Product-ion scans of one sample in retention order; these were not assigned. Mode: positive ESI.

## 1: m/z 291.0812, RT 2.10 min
109.0936 <10>; 123.0043 <33>; 123.0492 <41>; 139.0381 <44>; 151.0363 <48>;
157.0760 <100>; 162.0571 <31>; 163.0518 <25>; 176.0715 <46>; 205.1193 <81>;
208.0673 <23>; 232.0856 <35>; 243.1241 <39>; 260.9738 <51>; 268.1392 <32>;
288.2010 <46>

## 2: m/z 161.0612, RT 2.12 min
84.9616 <1>; 89.0627 <1>; 117.0362 <1>; 119.0010 <1>; 125.0578 <1>;
126.0438 <3>; 128.0454 <2>; 137.0103 <1>; 139.0499 <20>; 145.0193 <1>;
145.1022 <1>; 148.0567 <5>; 161.0635 <100>

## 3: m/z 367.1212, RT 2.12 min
189.0419 <6>; 207.0523 <8>; 233.0646 <8>; 251.0796 <7>; 277.0959 <27>;
278.1025 <3>; 295.1016 <2>; 321.1210 <100>; 322.1270 <10>

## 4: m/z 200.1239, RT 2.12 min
84.0818 <11>; 95.0838 <8>; 150.0231 <11>; 154.1220 <100>; 155.1305 <8>;
157.9031 <3>; 200.1255 <88>

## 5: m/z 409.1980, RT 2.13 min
124.0776 <6>; 195.0773 <4>; 217.1141 <3>; 233.0672 <11>; 233.0925 <3>;
247.0819 <5>; 283.1825 <5>; 287.1098 <7>; 293.1043 <5>; 295.1148 <5>;
296.0363 <9>; 298.0984 <7>; 318.9782 <4>; 321.1230 <7>; 346.9024 <2>;
356.1457 <7>; 382.1273 <2>; 390.2503 <6>; 392.1558 <4>; 406.9102 <6>;
407.0935 <3>; 409.2028 <100>

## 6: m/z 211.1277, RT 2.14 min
112.1184 <65>; 120.0790 <100>; 135.1175 <55>; 166.0928 <56>; 170.0904 <48>;
172.0696 <44>; 175.1181 <56>; 191.0701 <68>; 191.9448 <58>; 193.9775 <35>;
195.1216 <62>; 197.1281 <48>; 203.1096 <37>; 206.0360 <38>; 208.9324 <52>

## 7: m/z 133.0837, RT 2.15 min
99.5305 <70>; 133.0876 <100>

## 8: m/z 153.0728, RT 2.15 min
125.0003 <28>; 135.0976 <23>; 153.0742 <100>

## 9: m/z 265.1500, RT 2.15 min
116.9639 <11>; 120.0783 <21>; 121.0773 <19>; 157.0809 <21>; 166.0867 <26>;
167.0946 <11>; 167.8638 <7>; 194.1223 <15>; 220.1472 <10>; 237.0544 <12>;
242.9460 <10>; 263.1337 <22>; 265.1515 <100>

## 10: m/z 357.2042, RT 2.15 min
89.0606 <9>; 101.0595 <37>; 112.0844 <7>; 133.0852 <28>; 145.0854 <16>;
177.1130 <5>; 178.1164 <6>; 183.1118 <8>; 189.0483 <5>; 189.1138 <12>;
195.1208 <14>; 207.1186 <7>; 251.1482 <18>; 252.1419 <6>; 264.2616 <7>;
283.1741 <7>; 291.1400 <5>; 313.2024 <6>; 319.1493 <5>; 342.2086 <7>;
355.2783 <7>; 357.2095 <100>

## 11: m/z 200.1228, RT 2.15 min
112.1102 <34>; 136.9748 <25>; 154.1236 <81>; 156.9960 <42>; 158.0014 <60>;
158.0275 <31>; 161.0633 <100>; 167.0487 <6>; 176.9810 <53>; 181.0331 <37>;
183.0420 <29>; 189.9469 <63>; 191.0404 <28>; 198.0801 <30>

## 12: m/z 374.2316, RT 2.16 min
87.0415 <3>; 101.0610 <16>; 107.0729 <2>; 133.0913 <3>; 145.0877 <4>;
146.0915 <3>; 156.0755 <3>; 164.0999 <4>; 177.1104 <4>; 178.1187 <2>;
181.0627 <2>; 185.1050 <2>; 195.1253 <5>; 199.1768 <2>; 207.1217 <3>;
227.1721 <4>; 300.8996 <2>; 313.1813 <3>; 350.0409 <2>; 357.2092 <100>;
358.2166 <11>; 374.2304 <5>

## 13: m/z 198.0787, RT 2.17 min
112.9956 <3>; 115.9507 <1>; 152.1014 <2>; 154.0645 <4>; 163.0296 <3>;
170.1709 <1>; 174.9754 <4>; 175.0329 <3>; 176.0681 <11>; 177.0426 <2>;
178.9671 <2>; 181.1196 <2>; 181.9814 <1>; 192.9794 <2>; 198.0826 <100>

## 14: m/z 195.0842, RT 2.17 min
138.0646 <14>; 158.9624 <3>; 159.9721 <3>; 176.0157 <3>; 176.0641 <3>;
176.9751 <18>; 179.0006 <2>; 191.0575 <2>; 195.0861 <100>

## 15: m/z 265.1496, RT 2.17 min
120.0792 <13>; 153.1320 <9>; 166.0804 <45>; 207.0840 <9>; 212.9126 <14>;
248.9387 <13>; 263.1334 <17>; 265.1505 <100>

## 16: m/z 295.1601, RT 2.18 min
95.0964 <7>; 114.0574 <15>; 136.0751 <100>; 136.1150 <18>; 177.1131 <13>;
201.1412 <15>; 202.1064 <11>; 208.8775 <14>; 209.0103 <10>; 219.0796 <16>;
224.0555 <9>; 243.7377 <22>; 245.1547 <12>; 250.0744 <10>; 254.1393 <10>;
271.0921 <9>; 276.9673 <8>; 280.1844 <8>; 288.0683 <13>; 295.1615 <39>

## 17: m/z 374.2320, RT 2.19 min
89.0572 <4>; 101.0575 <5>; 133.0854 <12>; 145.0837 <4>; 177.1100 <2>;
195.1205 <4>; 207.1227 <3>; 251.1460 <3>; 269.1598 <2>; 357.2108 <100>;
358.2136 <20>

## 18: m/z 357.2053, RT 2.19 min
89.0594 <17>; 99.0431 <6>; 101.0602 <24>; 132.1014 <3>; 133.0845 <50>;
145.0870 <42>; 151.0948 <6>; 159.1004 <3>; 163.0978 <8>; 177.1069 <6>;
183.1134 <5>; 189.1098 <15>; 195.1234 <10>; 207.1190 <7>; 222.0258 <3>;
239.1487 <7>; 251.1492 <4>; 269.1630 <5>; 298.1693 <3>; 313.1909 <6>;
329.1852 <3>; 357.2104 <100>

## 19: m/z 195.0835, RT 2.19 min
90.0579 <2>; 110.0728 <2>; 133.0830 <2>; 138.0613 <3>; 139.0674 <2>;
154.0553 <3>; 158.9656 <2>; 159.1242 <1>; 167.0256 <2>; 174.9841 <2>;
176.0378 <1>; 176.9784 <18>; 177.0329 <2>; 195.0856 <100>

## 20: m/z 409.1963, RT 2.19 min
116.0672 <42>; 161.0692 <65>; 184.0340 <51>; 190.0065 <45>; 206.1015 <56>;
243.1534 <34>; 252.8722 <63>; 257.0320 <79>; 273.1186 <41>; 274.1195 <33>;
281.2847 <43>; 299.9071 <100>; 301.0768 <61>; 332.8555 <32>; 340.0644 <70>;
347.1702 <40>; 352.3824 <44>; 360.2731 <72>; 363.1257 <40>; 370.8838 <54>;
374.9183 <58>; 388.8909 <34>

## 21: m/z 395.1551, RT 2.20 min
99.0445 <28>; 188.0468 <40>; 209.0681 <14>; 219.0509 <54>; 226.0585 <41>;
263.0801 <49>; 266.9472 <31>; 268.1296 <32>; 307.0410 <39>; 307.1056 <100>;
323.8885 <6>; 329.0044 <19>; 333.1206 <21>; 347.0186 <13>; 347.9989 <22>;
349.9004 <39>; 351.1266 <78>; 352.1372 <73>; 353.2268 <21>; 357.2024 <11>;
376.3376 <18>; 393.1658 <26>

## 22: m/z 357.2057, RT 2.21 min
89.0568 <3>; 99.0454 <2>; 101.0596 <20>; 101.0798 <3>; 119.0688 <2>;
133.0854 <35>; 145.0854 <20>; 151.0965 <7>; 157.0848 <2>; 177.1105 <9>;
178.1096 <3>; 183.1144 <2>; 189.1108 <10>; 190.1095 <2>; 195.1219 <10>;
207.1227 <7>; 208.1191 <3>; 251.1495 <6>; 269.1570 <3>; 295.1711 <2>;
313.1883 <2>; 357.2107 <100>

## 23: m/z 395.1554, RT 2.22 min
148.0587 <30>; 154.0592 <38>; 177.0968 <19>; 185.0796 <27>; 219.0605 <35>;
231.0927 <25>; 261.1534 <17>; 262.1605 <17>; 262.1878 <33>; 263.0740 <36>;
264.0745 <17>; 281.1038 <21>; 283.1323 <19>; 285.1967 <20>; 307.1042 <100>;
310.0205 <17>; 335.8707 <17>; 341.1220 <28>; 351.1383 <25>; 351.9213 <19>;
370.8697 <21>; 378.9644 <22>

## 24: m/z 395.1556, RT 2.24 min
126.0527 <45>; 200.0573 <62>; 201.0383 <46>; 219.0522 <67>; 229.1335 <59>;
231.0748 <41>; 259.0602 <59>; 269.1637 <51>; 273.1182 <40>; 286.1051 <35>;
307.1042 <39>; 310.1010 <48>; 327.8850 <55>; 335.9587 <54>; 339.8518 <41>;
351.1310 <100>; 351.1838 <50>; 365.2026 <40>; 371.8416 <53>; 378.9107 <49>;
387.7105 <49>; 393.1977 <45>

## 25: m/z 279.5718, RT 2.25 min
102.0871 <78>; 103.0757 <69>; 124.9892 <61>; 145.9476 <56>; 158.9953 <82>;
163.0276 <79>; 170.0576 <49>; 172.0364 <75>; 178.0646 <64>; 181.0356 <60>;
185.0783 <77>; 188.0749 <67>; 189.0133 <56>; 191.0313 <57>; 194.0167 <64>;
217.0378 <56>; 224.9126 <57>; 257.1370 <91>; 259.0637 <77>; 263.9010 <69>;
268.0673 <74>; 277.0726 <100>

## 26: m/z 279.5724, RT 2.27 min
124.9908 <13>; 153.0505 <17>; 161.0126 <11>; 161.0652 <14>; 171.1220 <16>;
184.0073 <16>; 185.0782 <61>; 201.0081 <24>; 208.0254 <18>; 211.0589 <16>;
221.0132 <15>; 223.0543 <26>; 227.0160 <10>; 235.0899 <12>; 238.9832 <14>;
242.1468 <13>; 249.0378 <19>; 259.0628 <78>; 261.0193 <9>; 268.0714 <100>;
269.8982 <14>; 277.0882 <13>

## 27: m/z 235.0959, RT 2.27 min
107.0526 <23>; 133.0163 <14>; 145.0493 <14>; 160.0587 <12>; 167.0634 <5>;
168.0676 <9>; 179.9285 <11>; 182.0668 <25>; 191.0723 <13>; 194.9374 <11>;
207.0322 <17>; 207.0648 <7>; 209.0526 <11>; 213.0907 <9>; 216.9434 <9>;
219.0766 <18>; 226.0310 <10>; 235.0993 <100>

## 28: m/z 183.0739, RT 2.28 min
97.9685 <1>; 117.0381 <2>; 120.9776 <1>; 124.9902 <1>; 126.0433 <1>;
135.0470 <1>; 137.0105 <1>; 138.0514 <1>; 138.8662 <1>; 139.0516 <6>;
140.0546 <1>; 141.9582 <1>; 145.0186 <1>; 148.0610 <1>; 159.9674 <3>;
160.0512 <1>; 161.0648 <22>; 162.0665 <1>; 163.0228 <1>; 177.9783 <1>;
181.0370 <2>; 183.0770 <100>

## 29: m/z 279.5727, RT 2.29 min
97.0259 <27>; 126.0657 <33>; 140.9795 <28>; 153.0540 <59>; 154.0619 <63>;
178.1110 <42>; 183.0572 <34>; 185.0805 <96>; 186.0845 <33>; 202.0460 <28>;
204.0718 <28>; 212.0800 <39>; 213.0322 <31>; 221.0535 <31>; 223.0495 <28>;
232.0641 <26>; 235.0934 <34>; 259.0599 <34>; 263.0947 <65>; 268.0661 <100>;
272.0202 <32>; 277.0634 <44>

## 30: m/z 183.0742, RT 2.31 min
104.0319 <1>; 118.9993 <1>; 126.0428 <2>; 139.0505 <8>; 148.0563 <3>;
160.0523 <1>; 161.0070 <1>; 161.0643 <29>; 162.0648 <2>; 163.0268 <1>;
181.0360 <1>; 183.0768 <100>

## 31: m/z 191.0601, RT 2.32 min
86.0948 <26>; 117.0893 <17>; 129.9693 <16>; 138.0285 <43>; 147.0357 <40>;
160.0437 <44>; 160.9920 <42>; 162.0100 <19>; 162.9922 <6>; 174.9713 <20>;
175.0752 <19>; 178.9969 <41>; 181.0355 <23>; 191.0635 <100>

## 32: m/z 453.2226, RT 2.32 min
124.0927 <6>; 160.9852 <5>; 193.0310 <6>; 197.0985 <6>; 233.0653 <10>;
236.1509 <6>; 254.1510 <5>; 274.0697 <5>; 293.1140 <6>; 294.0611 <6>;
305.1025 <5>; 321.1188 <6>; 327.1913 <5>; 328.1223 <8>; 365.1480 <34>;
366.1445 <8>; 367.1479 <6>; 373.4185 <10>; 396.8554 <5>; 451.1024 <6>;
451.1555 <9>; 453.2294 <100>

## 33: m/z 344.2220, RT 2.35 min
86.0935 <2>; 89.0578 <5>; 110.0707 <2>; 118.0487 <2>; 133.0838 <17>;
158.0934 <2>; 177.1132 <14>; 179.1126 <3>; 201.1338 <2>; 209.0807 <2>;
213.1856 <3>; 220.0885 <2>; 221.1392 <2>; 227.0154 <3>; 247.1247 <2>;
317.1049 <2>; 327.2019 <100>; 328.2026 <13>; 329.2098 <4>; 344.2245 <18>

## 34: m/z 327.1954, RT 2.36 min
89.0599 <100>; 90.0601 <15>; 101.0555 <27>; 133.0805 <45>; 136.0756 <47>;
156.0774 <17>; 177.1143 <40>; 193.0516 <16>; 201.1158 <24>; 209.0765 <22>;
212.0920 <21>; 221.1353 <25>; 239.1473 <19>; 252.9083 <20>; 265.0880 <29>;
268.1276 <22>; 272.9766 <16>; 274.8329 <22>; 302.9009 <18>; 306.1297 <26>;
308.9068 <17>; 317.9091 <17>

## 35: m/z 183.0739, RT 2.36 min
100.9884 <13>; 113.9667 <16>; 131.9767 <11>; 133.9768 <25>; 141.9601 <15>;
148.9930 <4>; 159.9659 <100>; 164.0280 <14>; 166.9796 <20>; 177.9799 <13>;
183.0758 <19>

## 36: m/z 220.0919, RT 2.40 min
123.0353 <2>; 135.0464 <3>; 139.0547 <4>; 144.9459 <4>; 145.0582 <12>;
152.0569 <7>; 154.0536 <8>; 159.0921 <2>; 161.0679 <4>; 167.0631 <26>;
176.0709 <7>; 181.0402 <2>; 189.0436 <5>; 190.0422 <3>; 197.0203 <3>;
198.0840 <19>; 203.0767 <2>; 207.0557 <4>; 208.0518 <3>; 209.0670 <3>;
220.0958 <100>

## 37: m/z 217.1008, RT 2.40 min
105.0332 <6>; 105.1048 <2>; 129.1248 <7>; 141.0078 <5>; 157.0837 <16>;
159.0891 <8>; 175.9937 <2>; 198.0810 <8>; 213.7566 <6>; 217.1029 <100>

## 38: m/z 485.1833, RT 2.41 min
132.1027 <4>; 189.0400 <7>; 208.1329 <4>; 216.9217 <4>; 219.0553 <7>;
254.0044 <5>; 263.0827 <8>; 264.1888 <4>; 283.1186 <4>; 307.1991 <6>;
310.9142 <5>; 333.1082 <5>; 363.7733 <6>; 376.2305 <4>; 387.8510 <4>;
395.1632 <6>; 425.2448 <4>; 439.1841 <100>; 440.1911 <12>; 441.1844 <5>;
442.1786 <6>; 483.2316 <4>

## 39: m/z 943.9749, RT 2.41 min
157.0841 <45>; 308.0892 <36>; 337.0965 <40>; 358.1757 <55>; 371.1576 <50>;
456.1625 <34>; 532.7732 <100>; 536.1188 <36>; 636.2584 <54>; 657.9600 <33>;
670.1073 <34>; 672.7242 <36>; 681.2381 <40>; 723.7548 <35>; 725.4028 <54>;
779.7013 <39>; 799.9012 <59>; 800.0624 <35>; 844.9552 <38>; 848.2040 <72>;
850.0282 <36>; 910.0828 <47>

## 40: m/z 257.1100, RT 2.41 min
86.1151 <29>; 129.1015 <31>; 145.0441 <39>; 160.0600 <55>; 175.0232 <33>;
176.0693 <38>; 181.0344 <29>; 182.0699 <96>; 183.0670 <26>; 188.0575 <39>;
189.0782 <24>; 204.0800 <89>; 212.0949 <37>; 213.0816 <27>; 221.0234 <31>;
222.0045 <30>; 226.0899 <28>; 235.1026 <26>; 239.1493 <100>; 240.1500 <41>;
243.1199 <34>; 249.0668 <28>

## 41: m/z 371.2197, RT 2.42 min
89.0587 <41>; 90.0612 <3>; 91.0755 <2>; 107.0675 <3>; 131.0716 <4>;
133.0845 <100>; 133.1450 <2>; 134.0899 <8>; 135.1006 <3>; 175.0965 <4>;
177.1100 <83>; 178.1161 <4>; 221.1369 <19>; 222.1370 <3>; 239.1472 <5>;
257.0459 <2>; 265.1639 <9>; 283.1763 <8>; 309.1953 <3>; 327.2010 <15>;
353.2161 <2>

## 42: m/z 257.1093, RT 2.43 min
154.0584 <27>; 160.0530 <8>; 160.0755 <3>; 165.0852 <9>; 180.0705 <9>;
181.0895 <12>; 182.0658 <46>; 183.1027 <11>; 187.0276 <13>; 194.9287 <13>;
198.0020 <10>; 204.0772 <19>; 213.0959 <7>; 232.1416 <11>; 233.0820 <7>;
239.1474 <40>; 257.1130 <100>

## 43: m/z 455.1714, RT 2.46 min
189.0396 <6>; 207.0519 <4>; 233.0691 <16>; 234.0781 <3>; 251.0779 <11>;
259.0820 <2>; 277.0954 <18>; 303.1068 <4>; 321.1181 <6>; 365.1488 <12>;
366.1556 <4>; 409.1742 <100>; 410.1751 <19>; 411.1778 <4>; 453.4981 <2>

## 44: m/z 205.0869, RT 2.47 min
120.0416 <1>; 145.0174 <2>; 148.0564 <1>; 152.9561 <1>; 161.0623 <8>;
163.0264 <1>; 182.0730 <1>; 183.0770 <17>; 185.0336 <1>; 189.0409 <4>;
205.0896 <100>

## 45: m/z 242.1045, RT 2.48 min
98.1041 <6>; 141.0497 <7>; 145.0177 <6>; 145.0531 <12>; 154.0560 <20>;
157.0143 <7>; 161.0631 <8>; 167.0653 <9>; 168.0660 <6>; 174.0717 <5>;
176.0663 <21>; 183.0705 <8>; 189.0766 <12>; 198.0819 <34>; 207.0498 <14>;
219.0497 <20>; 220.0964 <100>; 221.0955 <11>; 223.0491 <7>; 231.0513 <6>;
233.0693 <9>; 237.0677 <12>

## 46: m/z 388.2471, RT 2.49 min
89.0602 <3>; 133.0853 <9>; 177.1095 <10>; 221.1360 <2>; 283.1740 <6>;
327.1996 <3>; 371.2263 <100>; 372.2333 <13>; 373.2379 <3>; 388.2511 <23>

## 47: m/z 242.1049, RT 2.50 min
139.0541 <1>; 154.0590 <1>; 167.0608 <2>; 171.1211 <1>; 175.0281 <2>;
176.0759 <2>; 187.0281 <1>; 189.0452 <1>; 189.0793 <2>; 190.0439 <1>;
191.0651 <1>; 193.0415 <1>; 198.0824 <7>; 207.1323 <1>; 211.0455 <1>;
215.0569 <1>; 219.0535 <2>; 220.0934 <12>; 221.0439 <1>; 222.0953 <1>;
233.1044 <2>; 242.1076 <100>

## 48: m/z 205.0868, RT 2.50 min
145.1507 <3>; 161.0703 <22>; 163.0264 <32>; 182.0438 <20>; 185.0426 <16>;
186.9695 <14>; 205.0892 <100>

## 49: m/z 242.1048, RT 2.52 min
139.0528 <7>; 145.0491 <9>; 146.0574 <4>; 146.9614 <3>; 152.0586 <5>;
154.0593 <4>; 163.0729 <3>; 167.0650 <16>; 168.0674 <3>; 174.0689 <8>;
180.9861 <3>; 188.2269 <2>; 189.0756 <11>; 198.0807 <5>; 208.0883 <3>;
211.0818 <2>; 219.0468 <2>; 219.0721 <3>; 220.0959 <14>; 221.0971 <2>;
237.0670 <4>; 242.1082 <100>

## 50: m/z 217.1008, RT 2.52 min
95.0848 <5>; 157.0456 <8>; 157.0801 <6>; 164.1042 <5>; 171.0390 <6>;
174.9731 <3>; 189.0418 <7>; 191.0606 <12>; 194.9408 <8>; 198.9559 <3>;
209.0632 <3>; 217.1039 <100>

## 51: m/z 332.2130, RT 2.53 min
125.0687 <7>; 150.0643 <9>; 168.0741 <7>; 173.1300 <100>; 185.1592 <8>;
192.0759 <7>; 197.0754 <6>; 199.1423 <11>; 200.1525 <8>; 201.1233 <50>;
202.1211 <6>; 203.1344 <6>; 245.0726 <7>; 270.9091 <7>; 276.9081 <6>;
289.0792 <7>; 302.0750 <6>; 311.0972 <8>; 313.2120 <7>; 314.1299 <8>;
330.2284 <13>; 332.2136 <11>

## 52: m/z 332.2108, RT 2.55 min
101.0583 <74>; 132.9842 <51>; 149.0572 <72>; 168.0770 <54>; 182.0462 <91>;
185.1635 <84>; 197.0901 <65>; 201.1177 <59>; 205.0709 <65>; 214.1216 <100>;
215.1352 <51>; 225.0573 <75>; 253.9072 <45>; 260.8951 <44>; 276.9022 <67>;
285.0879 <67>; 302.0766 <50>; 304.0997 <52>; 314.8714 <57>; 315.1949 <78>;
323.6783 <66>; 330.1495 <76>

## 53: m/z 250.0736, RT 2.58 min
98.9730 <65>; 107.0512 <32>; 119.0152 <35>; 119.0711 <31>; 161.0269 <34>;
176.0374 <50>; 182.0693 <49>; 182.9922 <68>; 184.0535 <70>; 184.0796 <62>;
185.0329 <34>; 188.9887 <32>; 189.0952 <27>; 193.0622 <98>; 195.0610 <36>;
196.0385 <46>; 201.0079 <46>; 219.0112 <100>; 221.9250 <31>; 223.0673 <35>;
229.0595 <49>; 237.0226 <30>

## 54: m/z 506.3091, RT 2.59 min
89.0585 <4>; 101.0593 <3>; 133.0843 <16>; 145.0851 <4>; 177.1120 <9>;
189.1129 <5>; 195.1199 <2>; 239.1495 <4>; 264.1181 <2>; 283.1754 <3>;
437.2326 <6>; 438.2405 <2>; 445.2615 <2>; 489.2895 <100>; 490.2908 <23>;
491.2918 <4>

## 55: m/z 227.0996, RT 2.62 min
107.0507 <92>; 115.0048 <77>; 145.0167 <86>; 148.9939 <57>; 167.0692 <98>;
177.0542 <53>; 186.9507 <60>; 191.1036 <58>; 205.0954 <77>; 207.9911 <100>;
209.0858 <49>

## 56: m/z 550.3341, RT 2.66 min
89.0578 <4>; 133.0849 <24>; 134.0868 <3>; 145.0852 <4>; 177.1104 <9>;
189.1106 <5>; 239.1469 <2>; 286.1367 <3>; 339.1973 <3>; 481.2710 <2>;
533.3163 <100>; 534.3176 <24>; 535.3207 <5>

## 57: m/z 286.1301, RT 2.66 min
89.0594 <1>; 154.0558 <2>; 161.0650 <1>; 167.0632 <2>; 175.0254 <1>;
176.0685 <1>; 189.0453 <2>; 189.0777 <3>; 198.0812 <1>; 207.0551 <1>;
211.0895 <2>; 219.0499 <2>; 220.0930 <3>; 233.0680 <2>; 233.1028 <2>;
242.1085 <4>; 251.0792 <1>; 255.1115 <1>; 263.0761 <3>; 264.1223 <16>;
265.1230 <1>; 286.1341 <100>

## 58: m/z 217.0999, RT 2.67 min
157.0810 <4>; 163.7994 <3>; 187.0968 <2>; 191.0653 <6>; 192.9993 <5>;
207.0518 <5>; 209.0632 <8>; 209.9522 <4>; 217.1030 <100>

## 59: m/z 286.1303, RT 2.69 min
89.0573 <1>; 138.0581 <2>; 156.0103 <6>; 167.0670 <4>; 172.0891 <2>;
174.0727 <1>; 189.0448 <3>; 199.0841 <1>; 211.0406 <2>; 226.9990 <1>;
229.1134 <2>; 233.0702 <2>; 233.1018 <3>; 242.1066 <4>; 244.1047 <2>;
251.0807 <4>; 255.1129 <2>; 263.0767 <2>; 264.1209 <23>; 266.0801 <2>;
277.1040 <3>; 286.1346 <100>

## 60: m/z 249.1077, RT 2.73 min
131.0853 <4>; 157.0477 <3>; 158.0686 <3>; 159.0777 <6>; 160.0884 <3>;
182.0369 <3>; 187.0748 <12>; 191.0775 <3>; 191.1046 <3>; 198.0678 <2>;
199.0807 <3>; 203.0669 <5>; 204.0767 <14>; 205.0771 <3>; 216.0823 <3>;
217.0861 <3>; 219.0919 <4>; 227.1067 <5>; 229.9905 <5>; 231.1045 <3>;
234.0989 <3>; 249.1107 <100>

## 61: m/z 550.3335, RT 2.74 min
147.0433 <10>; 169.0990 <8>; 177.1109 <21>; 189.0370 <10>; 191.0517 <10>;
225.9307 <13>; 249.0858 <7>; 274.0971 <8>; 291.1404 <12>; 341.8626 <11>;
432.0334 <11>; 455.7263 <8>; 458.2205 <7>; 458.8251 <9>; 481.2396 <8>;
498.1858 <8>; 527.4870 <8>; 533.3144 <100>; 534.3120 <11>; 535.2433 <9>;
548.0298 <19>; 550.3381 <15>

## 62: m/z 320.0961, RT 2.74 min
86.0958 <27>; 160.1323 <27>; 170.0556 <22>; 187.0741 <48>; 188.0715 <23>;
189.0747 <22>; 205.0930 <27>; 221.1221 <24>; 239.0860 <39>; 247.8144 <30>;
249.1130 <35>; 283.0495 <26>; 293.1236 <22>; 301.1481 <77>; 302.0586 <38>;
302.1556 <26>; 303.1597 <28>; 306.9083 <33>; 311.1001 <27>; 317.2024 <22>;
318.1783 <98>; 320.0963 <100>

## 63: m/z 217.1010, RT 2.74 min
101.0742 <5>; 111.0468 <3>; 123.1153 <3>; 129.0521 <3>; 147.0668 <3>;
155.0695 <4>; 157.0620 <2>; 161.0080 <4>; 165.0401 <4>; 169.0641 <4>;
173.0803 <20>; 173.1141 <1>; 175.0718 <3>; 180.9485 <5>; 189.0918 <5>;
191.0519 <3>; 192.9947 <3>; 198.9578 <4>; 207.0574 <3>; 209.0739 <4>;
217.1046 <100>

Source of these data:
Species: Homo sapiens
Mass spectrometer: maXis
Study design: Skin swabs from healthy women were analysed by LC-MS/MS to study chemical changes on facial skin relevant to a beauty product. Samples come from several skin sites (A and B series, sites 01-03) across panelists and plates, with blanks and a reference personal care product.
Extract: ethanol-water 1:1
Method: C18 reverse phase, ESI positive, maXis
Clinical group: healthy
Material: facial skin swab
Dataset: Shiseido skin samples
